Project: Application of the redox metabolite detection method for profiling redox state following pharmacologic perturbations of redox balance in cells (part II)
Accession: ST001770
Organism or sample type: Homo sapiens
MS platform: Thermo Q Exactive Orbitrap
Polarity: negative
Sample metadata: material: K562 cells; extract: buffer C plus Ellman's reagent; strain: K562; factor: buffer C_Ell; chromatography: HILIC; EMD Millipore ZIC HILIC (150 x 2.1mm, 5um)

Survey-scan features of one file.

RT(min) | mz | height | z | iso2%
2.17 | 321.001 | 1.4e5 | - | -
2.19 | 195.030 | 1.0e6 | - | -
2.19 | 170.028 | 6.3e5 | - | -
2.19 | 268.065 | 4.4e5 | 1 | -
2.19 | 155.000 | 3.4e5 | - | -
2.19 | 295.898 | 3.0e5 | - | -
2.19 | 215.111 | 2.1e5 | - | -
2.19 | 431.229 | 1.7e5 | - | -
2.19 | 159.103 | 1.6e5 | - | -
2.19 | 767.532 | 1.5e5 | - | -
2.19 | 238.067 | 1.5e5 | - | -
2.19 | 110.991 | 1.5e5 | - | -
2.19 | 147.030 | 1.2e5 | - | -
2.19 | 874.624 | 1.1e5 | - | -
2.19 | 297.896 | 9.0e4 | - | -
2.19 | 243.172 | 8.9e4 | - | -
2.19 | 243.124 | 8.6e4 | - | -
2.19 | 390.171 | 8.1e4 | - | -
2.19 | 236.125 | 7.3e4 | - | -
2.19 | 260.493 | 7.1e4 | - | -
2.19 | 278.224 | 6.8e4 | - | -
2.21 | 228.161 | 2.0e5 | - | -
2.21 | 313.250 | 7.4e4 | - | -
2.21 | 269.140 | 6.0e4 | - | -
2.23 | 171.103 | 8.2e5 | - | -
2.23 | 185.987 | 4.3e5 | - | -
2.23 | 378.242 | 3.2e5 | 1 | -
2.23 | 289.923 | 2.7e5 | - | -
2.23 | 291.921 | 2.6e5 | - | -
2.23 | 175.098 | 2.5e5 | - | -
2.23 | 155.992 | 1.9e5 | - | -
2.23 | 238.128 | 1.8e5 | - | -
2.23 | 96.970 | 1.3e5 | - | -
2.23 | 231.124 | 1.3e5 | - | -
2.23 | 318.986 | 1.3e5 | - | -
2.23 | 806.560 | 1.2e5 | - | -
2.23 | 561.971 | 1.2e5 | - | -
2.23 | 127.077 | 1.1e5 | - | -
2.23 | 239.060 | 1.1e5 | - | -
2.23 | 610.066 | 1.0e5 | - | -
2.23 | 247.931 | 9.4e4 | - | -
2.23 | 199.098 | 8.8e4 | - | -
2.23 | 293.918 | 7.4e4 | - | -
2.23 | 248.093 | 7.4e4 | - | -
2.23 | 832.611 | 7.3e4 | - | -
2.23 | 271.155 | 7.0e4 | - | -
2.23 | 87.009 | 7.0e4 | - | -
2.23 | 344.036 | 5.9e4 | - | -
2.23 | 360.240 | 5.9e4 | - | -
2.23 | 228.205 | 5.8e4 | - | -
2.23 | 749.539 | 5.8e4 | - | -
2.25 | 275.964 | 7.5e5 | 1 | 11
2.25 | 429.628 | 1.6e5 | 2 | -
2.25 | 349.087 | 1.4e5 | - | -
2.25 | 315.182 | 1.0e5 | - | -
2.25 | 552.936 | 7.3e4 | - | -
2.25 | 513.995 | 5.9e4 | - | -
2.26 | 350.119 | 1.0e6 | 1 | -
2.26 | 245.130 | 7.3e5 | 1 | -
2.26 | 128.035 | 5.7e5 | - | -
2.26 | 207.012 | 5.7e5 | - | -
2.26 | 499.954 | 4.2e5 | 1 | 11
2.26 | 174.056 | 4.1e5 | - | -
2.26 | 203.558 | 4.0e5 | - | -
2.26 | 157.087 | 3.5e5 | - | -
2.26 | 464.302 | 3.0e5 | 1 | -
2.26 | 372.157 | 2.9e5 | 1 | -
2.26 | 214.109 | 2.4e5 | - | -
2.26 | 254.698 | 2.4e5 | - | -
2.26 | 263.150 | 2.2e5 | - | -
2.26 | 273.171 | 2.0e5 | - | -
2.26 | 272.140 | 1.9e5 | - | -
2.26 | 557.082 | 1.7e5 | 1 | -
2.26 | 548.148 | 1.5e5 | 1 | -
2.26 | 169.087 | 1.5e5 | - | -
2.26 | 381.125 | 1.5e5 | 1 | -
2.26 | 263.577 | 1.5e5 | - | -
2.26 | 459.327 | 1.4e5 | - | -
2.26 | 260.114 | 1.4e5 | - | -
2.26 | 417.214 | 1.4e5 | - | -
2.26 | 224.020 | 1.4e5 | - | -
2.26 | 236.039 | 1.4e5 | - | -
2.26 | 183.103 | 1.3e5 | - | -
2.26 | 408.124 | 1.3e5 | - | -
2.26 | 250.145 | 1.2e5 | - | -
2.26 | 225.967 | 9.9e4 | - | -
2.26 | 301.158 | 9.9e4 | - | -
2.26 | 536.044 | 9.7e4 | - | -
2.26 | 315.012 | 9.4e4 | - | -
2.26 | 208.044 | 9.4e4 | - | -
2.26 | 319.119 | 9.0e4 | - | -
2.26 | 192.067 | 8.9e4 | - | -
2.26 | 241.145 | 8.2e4 | - | -
2.26 | 331.188 | 7.6e4 | - | -
2.26 | 302.991 | 7.6e4 | - | -
2.26 | 364.134 | 7.1e4 | - | -
2.26 | 198.990 | 7.1e4 | - | -
2.26 | 309.171 | 6.8e4 | - | -
2.26 | 317.918 | 6.6e4 | - | -
2.26 | 646.989 | 6.6e4 | - | -
2.26 | 114.056 | 6.2e4 | - | -
2.26 | 501.665 | 6.0e4 | - | -
2.26 | 407.130 | 5.9e4 | - | -
2.26 | 449.048 | 5.9e4 | - | -
2.28 | 236.093 | 8.7e5 | 1 | -
2.28 | 309.101 | 7.0e4 | - | -
2.30 | 452.096 | 5.2e5 | 1 | -
2.30 | 236.002 | 4.9e5 | 1 | -
2.30 | 279.992 | 2.3e5 | - | -
2.30 | 167.048 | 1.3e5 | - | -
2.30 | 138.056 | 1.3e5 | - | -
2.30 | 375.890 | 1.2e5 | - | -
2.30 | 101.024 | 9.5e4 | - | -
2.30 | 185.155 | 9.3e4 | - | -
2.30 | 235.134 | 7.3e4 | - | -
2.30 | 230.640 | 6.6e4 | - | -
2.32 | 239.056 | 2.2e5 | 1 | -
2.33 | 192.013 | 4.0e5 | - | -
2.33 | 129.051 | 3.5e5 | - | -
2.33 | 197.013 | 2.2e5 | - | -
2.33 | 126.996 | 2.1e5 | - | -
2.33 | 261.135 | 1.5e5 | - | -
2.33 | 503.982 | 1.4e5 | 1 | -
2.33 | 277.029 | 9.3e4 | - | -
2.33 | 199.010 | 8.7e4 | - | -
2.33 | 149.061 | 8.4e4 | - | -
2.33 | 128.993 | 7.7e4 | - | -
2.33 | 129.095 | 6.9e4 | - | -
2.33 | 161.046 | 6.5e4 | - | -
2.33 | 426.099 | 6.0e4 | - | -
2.35 | 423.965 | 7.5e4 | - | -
2.37 | 141.983 | 8.3e5 | - | -
2.37 | 135.057 | 2.6e5 | - | -
2.37 | 143.980 | 2.3e5 | - | -
2.37 | 206.005 | 1.9e5 | - | -
2.37 | 156.983 | 1.2e5 | - | -
2.37 | 445.948 | 1.1e5 | - | -
2.37 | 239.968 | 1.0e5 | - | -
2.37 | 153.992 | 9.8e4 | - | -
2.37 | 171.066 | 9.2e4 | - | -
2.37 | 96.978 | 6.2e4 | - | -
2.41 | 138.015 | 3.3e5 | - | -
2.41 | 122.003 | 3.0e5 | - | -
2.41 | 213.006 | 1.5e5 | - | -
2.41 | 209.990 | 1.5e5 | - | -
2.41 | 128.072 | 7.2e4 | - | -
2.41 | 717.531 | 6.5e4 | - | -
2.41 | 425.962 | 5.8e4 | - | -
2.44 | 213.964 | 2.4e5 | - | -
2.44 | 203.002 | 1.3e5 | - | -
2.44 | 112.986 | 1.2e5 | - | -
2.44 | 78.011 | 7.2e4 | - | -
2.48 | 122.968 | 1.9e5 | - | -
2.48 | 184.098 | 9.9e4 | - | -
2.48 | 137.109 | 7.2e4 | - | -
2.48 | 167.005 | 6.5e4 | - | -
2.48 | 114.934 | 6.0e4 | - | -
2.52 | 172.992 | 8.0e5 | - | -
2.52 | 149.000 | 1.6e5 | - | -
2.52 | 177.092 | 1.1e5 | - | -
2.52 | 125.025 | 8.6e4 | - | -
2.52 | 313.165 | 6.3e4 | - | -
2.52 | 117.056 | 5.8e4 | - | -
2.55 | 151.040 | 7.7e5 | - | -
2.55 | 81.046 | 7.3e5 | - | -
2.55 | 121.030 | 6.2e5 | 1 | -
2.55 | 195.066 | 4.7e5 | - | -
2.55 | 136.017 | 1.7e5 | - | -
2.55 | 116.960 | 9.6e4 | - | -
2.55 | 220.147 | 8.8e4 | - | -
2.55 | 92.022 | 8.5e4 | - | -
2.55 | 225.077 | 8.5e4 | - | -
2.55 | 161.009 | 6.6e4 | - | -
2.59 | 171.012 | 2.7e5 | - | -
2.59 | 148.988 | 1.4e5 | - | -
2.59 | 182.082 | 1.3e5 | - | -
2.62 | 178.984 | 2.6e5 | - | -
2.62 | 206.082 | 2.5e5 | - | -
2.62 | 381.982 | 2.3e5 | 1 | -
2.62 | 74.991 | 1.4e5 | - | -
2.62 | 165.993 | 1.1e5 | - | -
2.62 | 200.003 | 1.0e5 | - | -
2.62 | 206.047 | 9.4e4 | - | -
2.62 | 166.985 | 7.9e4 | - | -
2.62 | 172.098 | 7.3e4 | - | -
2.62 | 204.913 | 6.4e4 | - | -
2.66 | 131.071 | 3.5e5 | - | -
2.66 | 165.056 | 2.1e5 | - | -
2.66 | 178.999 | 2.0e5 | - | -
2.66 | 449.970 | 1.2e5 | - | -
2.66 | 373.056 | 8.8e4 | - | -
2.66 | 185.082 | 8.6e4 | - | -
2.66 | 413.943 | 7.7e4 | - | -
2.66 | 124.994 | 7.1e4 | - | -
2.66 | 127.077 | 6.4e4 | - | -
2.66 | 253.145 | 6.3e4 | - | -
2.70 | 179.000 | 2.5e5 | - | -
2.70 | 74.025 | 2.5e5 | - | -
2.70 | 227.140 | 1.3e5 | - | -
2.70 | 389.987 | 1.0e5 | - | -
